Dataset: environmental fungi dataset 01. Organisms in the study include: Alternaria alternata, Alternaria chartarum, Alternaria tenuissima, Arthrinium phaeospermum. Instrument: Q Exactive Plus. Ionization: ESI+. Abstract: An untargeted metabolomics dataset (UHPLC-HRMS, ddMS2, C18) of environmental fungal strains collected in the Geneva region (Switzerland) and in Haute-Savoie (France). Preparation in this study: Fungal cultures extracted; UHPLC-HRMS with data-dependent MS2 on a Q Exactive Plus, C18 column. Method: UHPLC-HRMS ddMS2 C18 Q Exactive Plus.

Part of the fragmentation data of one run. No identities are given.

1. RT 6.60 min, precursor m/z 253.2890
55.055 2
57.071 100
71.086 91
85.102 51
93.058 2
123.832 3
184.888 2

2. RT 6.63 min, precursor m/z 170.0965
65.039 1
92.050 13
93.058 22
128.951 3
146.961 3
153.070 1
170.096 100

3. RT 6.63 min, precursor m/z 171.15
55.055 10
69.070 1
72.045 60
73.029 1
73.942 1
83.086 16
89.072 59
92.050 2
93.053 1
93.058 3
94.061 6
100.112 1
104.882 1
139.137 1
147.945 1
153.090 1
171.149 100

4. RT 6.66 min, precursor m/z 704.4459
74.955 1
74.984 2
83.050 2
91.058 11
100.113 17
232.131 7
357.069 2
447.120 2
659.656 2
704.445 100

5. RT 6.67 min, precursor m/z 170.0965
65.039 1
92.050 13
93.058 21
128.951 2
146.961 3
153.070 1
170.096 100

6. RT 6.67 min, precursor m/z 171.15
55.055 10
69.071 1
72.045 56
83.086 12
88.909 1
89.072 60
92.050 5
93.053 1
93.058 4
94.061 4
100.113 1
171.149 100

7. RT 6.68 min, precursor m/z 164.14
55.935 1
71.930 1
72.938 16
89.940 1
90.948 9
99.948 1
108.959 1
113.964 26
131.974 17
135.104 8
140.974 1
145.990 1
149.120 4
154.990 2
164.143 100

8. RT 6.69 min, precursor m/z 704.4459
50.906 1
59.033 1
86.921 1
91.058 12
100.113 14
160.005 2
182.154 2
232.132 6
280.064 2
357.073 2
359.031 2
361.029 2
373.101 3
447.120 3
458.189 2
577.347 2
635.314 2
636.121 2
704.445 100

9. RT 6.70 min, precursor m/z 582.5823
57.071 4
70.066 5
71.086 2
88.076 9
102.092 2
262.830 2
298.311 49
311.294 30
316.319 2
561.560 2
582.583 100

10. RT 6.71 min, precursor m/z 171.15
55.055 10
69.071 1
72.045 52
83.086 15
86.067 1
89.072 56
92.050 3
93.053 3
93.058 3
94.061 6
95.087 1
97.102 1
100.112 1
171.149 100

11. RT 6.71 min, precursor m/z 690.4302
86.097 4
100.113 11
108.941 2
117.118 2
120.879 2
182.154 2
218.116 2
232.131 3
384.855 2
530.652 2
605.285 2
612.011 2
690.430 100

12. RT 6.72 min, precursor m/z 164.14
55.935 1
72.938 13
90.948 6
99.948 1
108.958 1
113.964 26
127.979 1
131.974 18
133.954 1
135.104 8
145.990 1
149.120 5
154.990 1
164.143 100

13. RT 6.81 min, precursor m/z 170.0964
65.039 1
92.050 14
93.058 20
128.951 3
146.961 3
153.070 1
170.096 100

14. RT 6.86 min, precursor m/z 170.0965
65.039 1
92.050 13
93.058 19
128.951 3
146.961 3
153.070 1
170.096 100

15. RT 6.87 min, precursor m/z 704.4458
65.916 10
100.113 17
135.830 1
232.132 7
544.727 1
704.446 100

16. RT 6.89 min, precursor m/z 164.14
55.935 1
72.938 15
90.948 9
99.949 1
108.959 2
113.964 28
115.943 1
127.980 1
131.974 19
135.104 9
145.990 1
149.120 4
154.991 1
164.144 100

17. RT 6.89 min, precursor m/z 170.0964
55.935 1
65.039 1
92.050 14
93.058 22
128.951 3
146.961 3
153.070 1
170.096 100

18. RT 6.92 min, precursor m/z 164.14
55.935 1
71.930 1
72.938 17
90.948 9
99.948 1
108.958 1
113.964 30
127.979 1
131.974 21
133.954 1
135.104 9
145.990 1
149.120 4
154.990 2
164.143 100

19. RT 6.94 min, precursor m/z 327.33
57.071 93
71.086 100
85.102 50
90.977 25
145.123 24

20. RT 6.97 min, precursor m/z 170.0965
65.039 1
92.050 12
93.058 19
128.951 3
146.961 3
153.070 1
170.096 100

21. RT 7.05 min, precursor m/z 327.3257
57.034 4
57.071 100
69.070 2
71.086 92
85.102 65
89.060 2
90.977 4
99.117 5
102.103 2
113.133 3
127.148 2
145.122 87
158.964 4
216.174 2
250.104 2
274.261 2
303.044 2
306.804 2

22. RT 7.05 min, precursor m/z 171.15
55.055 9
65.908 2
65.911 5
69.071 1
72.045 53
72.081 1
83.086 13
89.072 61
92.050 3
93.053 4
93.058 7
94.061 7
100.112 1
147.944 1
154.134 1
171.149 100

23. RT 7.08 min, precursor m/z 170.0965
55.935 1
65.040 1
92.050 13
93.058 20
128.951 3
146.961 2
153.071 1
170.096 100

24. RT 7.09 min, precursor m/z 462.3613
55.019 80
57.071 2
73.029 2
89.006 13
115.021 20
119.016 3
143.016 100
175.042 20
193.053 14
222.221 1
301.938 1
327.347 1
413.308 24
445.335 85

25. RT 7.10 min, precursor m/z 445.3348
55.019 73
57.071 3
71.086 2
73.029 2
89.006 15
115.022 19
119.016 3
143.016 100
161.027 3
175.042 31
193.053 19
413.309 25
445.335 16

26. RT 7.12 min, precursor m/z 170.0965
65.039 1
92.050 13
93.058 21
128.951 2
146.961 2
152.062 1
153.070 1
170.097 100

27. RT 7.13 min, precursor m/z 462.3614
50.966 1
55.019 95
57.071 3
71.087 1
73.029 2
87.027 1
89.006 14
115.022 25
119.016 3
143.016 100
175.043 20
181.096 1
193.053 15
373.739 1
413.309 30
445.335 100

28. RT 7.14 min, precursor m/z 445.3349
55.019 79
57.071 1
71.086 2
73.029 2
89.006 13
115.022 18
119.016 3
143.016 100
161.027 3
175.042 35
193.053 20
413.309 28
445.335 20

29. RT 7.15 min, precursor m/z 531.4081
55.019 4
57.071 29
58.996 8
65.967 2
69.071 8
69.091 2
71.086 22
73.029 25
77.006 10
85.102 12
89.006 2
97.102 4
97.889 2
105.001 90
111.117 4
123.012 3
159.959 2
273.188 8
291.199 3
313.902 2
345.210 5
531.408 100

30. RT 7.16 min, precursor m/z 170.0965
55.935 1
65.039 1
92.050 13
93.058 21
128.951 2
146.961 2
153.070 1
170.096 100

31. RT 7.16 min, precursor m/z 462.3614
55.019 70
57.071 2
73.029 2
89.006 13
112.930 1
115.021 22
119.016 2
119.943 1
143.016 100
175.043 21
193.053 13
234.017 1
248.305 1
412.317 1
413.310 24
445.335 90

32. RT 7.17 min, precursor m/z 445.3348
55.019 81
57.071 3
71.086 2
73.029 3
85.102 2
89.006 15
115.022 21
119.016 3
143.016 100
161.027 1
175.042 30
193.053 17
413.309 23
445.335 15

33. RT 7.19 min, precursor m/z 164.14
72.938 8
90.948 5
108.959 1
113.964 16
131.974 11
135.104 9
149.120 4
154.990 1
164.144 100

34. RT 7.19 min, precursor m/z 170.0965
65.039 1
92.050 13
93.058 20
128.951 3
146.961 2
153.070 1
170.096 100

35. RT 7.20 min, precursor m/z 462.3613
55.019 66
73.029 1
87.027 2
89.006 12
105.000 1
115.022 21
119.017 2
143.016 100
175.043 22
193.053 15
413.308 21
445.335 88
462.359 2

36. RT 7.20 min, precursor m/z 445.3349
55.019 75
57.071 3
71.086 3
73.029 1
85.102 1
89.006 14
115.022 20
119.017 2
143.016 100
161.027 2
175.043 34
193.053 21
413.309 30
445.335 18

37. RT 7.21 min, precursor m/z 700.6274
55.019 84
57.071 5
71.995 4
73.029 7
87.026 4
89.006 52
100.113 35
101.116 4
105.001 5
115.022 24
120.941 3
143.016 75
155.124 3
177.131 3
210.149 17
412.056 4
413.308 8
485.083 4
683.473 12
683.599 100

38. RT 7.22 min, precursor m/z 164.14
72.938 8
90.948 4
113.964 16
131.975 10
135.105 9
149.120 5
154.990 1
164.144 100

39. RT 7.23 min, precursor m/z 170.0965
65.039 1
92.050 14
93.058 20
128.951 2
146.961 2
153.070 1
170.096 100

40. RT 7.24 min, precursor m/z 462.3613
55.019 96
57.071 3
71.086 2
73.029 2
89.006 20
105.001 2
115.022 20
119.016 3
133.007 1
143.016 100
175.042 22
193.053 12
383.430 1
413.308 25
445.335 87

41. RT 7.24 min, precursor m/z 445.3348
55.019 82
57.071 2
71.086 3
73.029 2
89.006 14
115.022 20
119.017 3
143.016 100
161.026 1
175.043 32
193.053 20
413.259 2
413.309 28
421.800 1
445.334 18

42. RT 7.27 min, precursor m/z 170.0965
65.039 1
92.050 13
93.058 21
128.951 2
146.961 2
153.071 1
170.096 100

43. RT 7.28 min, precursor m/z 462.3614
55.019 85
57.071 2
63.023 1
89.006 17
115.022 23
119.016 2
143.016 100
149.073 2
175.042 23
193.053 16
413.307 27
445.335 91

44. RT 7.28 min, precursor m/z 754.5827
55.055 12
67.055 18
69.071 16
79.055 16
81.070 23
83.086 11
91.055 13
93.070 11
94.066 8
95.086 17
96.081 10
105.071 14
108.081 8
133.101 8
276.268 63
280.263 29
294.280 8
510.504 8
538.499 13
556.506 11
574.519 53
736.572 100

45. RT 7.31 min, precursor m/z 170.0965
65.039 1
92.050 14
93.058 21
128.951 2
146.961 1
152.061 1
153.070 1
170.096 100

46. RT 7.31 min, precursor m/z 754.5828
55.055 16
67.055 14
69.071 15
79.055 14
81.071 21
83.086 11
91.055 13
94.066 7
95.086 18
97.101 8
105.070 12
108.081 9
109.102 7
119.085 8
259.242 9
276.269 57
280.264 30
510.504 8
538.499 14
556.508 15
574.520 52
736.572 100

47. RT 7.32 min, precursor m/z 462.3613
55.019 76
89.006 13
99.041 2
115.022 21
119.016 2
141.078 2
143.016 96
175.043 24
193.053 14
255.100 2
260.929 2
376.668 2
413.309 20
423.286 2
445.335 100

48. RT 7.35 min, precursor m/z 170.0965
65.039 1
92.050 14
93.058 22
128.951 2
146.961 2
153.070 1
170.096 100

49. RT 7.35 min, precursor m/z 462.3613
55.019 78
60.920 2
89.006 15
115.022 18
119.017 3
143.016 100
175.043 22
193.054 16
349.976 3
413.308 23
445.335 90

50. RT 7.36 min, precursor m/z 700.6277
55.019 65
73.029 6
89.006 40
100.113 21
115.021 22
119.086 5
143.016 64
161.027 4
210.150 7
413.308 14
622.776 4
654.190 3
683.471 21
683.598 100

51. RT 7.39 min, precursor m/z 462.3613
55.019 78
89.006 14
115.022 21
119.016 4
143.016 100
149.181 3
175.042 20
193.054 15
219.858 3
248.083 3
251.277 3
413.309 18
445.335 82

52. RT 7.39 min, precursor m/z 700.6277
55.019 63
57.071 3
73.029 4
87.027 3
89.006 43
100.113 16
101.116 3
105.001 3
115.022 23
143.016 62
150.997 3
161.027 4
210.149 3
413.309 13
431.320 3
506.402 3
683.474 10
683.600 100

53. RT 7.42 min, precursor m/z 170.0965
65.039 1
92.050 14
93.058 21
128.951 2
146.961 1
153.070 1
170.096 100

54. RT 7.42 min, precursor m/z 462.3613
55.019 77
89.006 7
102.961 3
115.022 27
119.017 4
143.016 100
175.043 18
193.053 7
280.045 3
413.309 19
445.335 83
452.512 3

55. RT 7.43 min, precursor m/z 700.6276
55.019 71
73.029 9
89.006 54
99.852 2
100.113 18
105.001 4
115.021 18
143.016 67
161.027 3
210.149 6
211.152 2
413.307 19
532.197 2
559.186 3
657.284 3
683.481 5
683.600 100

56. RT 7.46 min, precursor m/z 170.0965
65.039 1
83.049 1
92.050 14
93.058 21
128.951 1
146.961 1
152.062 1
153.070 1
170.096 100

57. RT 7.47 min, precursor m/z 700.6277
55.019 76
57.071 4
71.086 3
73.029 7
89.006 49
100.113 10
104.891 3
107.879 3
115.022 22
143.016 79
180.994 3
210.149 5
413.309 16
644.644 3
683.481 4
683.600 100

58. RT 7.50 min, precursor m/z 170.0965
65.039 1
83.049 1
92.050 13
93.058 20
124.087 1
128.951 1
146.961 1
153.070 1
170.096 100

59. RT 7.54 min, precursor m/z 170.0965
65.039 1
92.050 13
93.058 21
128.951 1
146.961 1
153.070 1
170.096 100

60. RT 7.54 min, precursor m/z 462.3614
50.938 4
55.019 77
89.006 19
90.977 5
115.021 30
143.016 100
175.043 21
193.054 17
378.326 4
413.307 22
445.335 86

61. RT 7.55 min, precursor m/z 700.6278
55.019 77
57.071 3
71.028 2
71.086 3
73.029 9
83.923 2
89.006 43
100.112 12
101.116 4
105.001 6
115.021 20
143.016 73
173.128 2
182.828 3
187.190 3
210.148 6
228.160 3
371.102 3
413.307 17
620.626 3
683.490 5
683.600 100

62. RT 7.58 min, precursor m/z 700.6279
55.019 80
57.071 3
61.011 3
68.914 2
73.029 5
89.006 45
91.058 3
100.113 15
105.001 9
115.022 29
143.016 69
210.149 9
234.136 2
413.308 13
551.895 2
683.475 7
683.599 100

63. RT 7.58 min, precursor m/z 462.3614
55.019 99
89.006 11
115.022 25
119.016 7
143.016 100
175.042 24
193.053 22
222.154 6
301.118 5
413.308 12
445.334 91
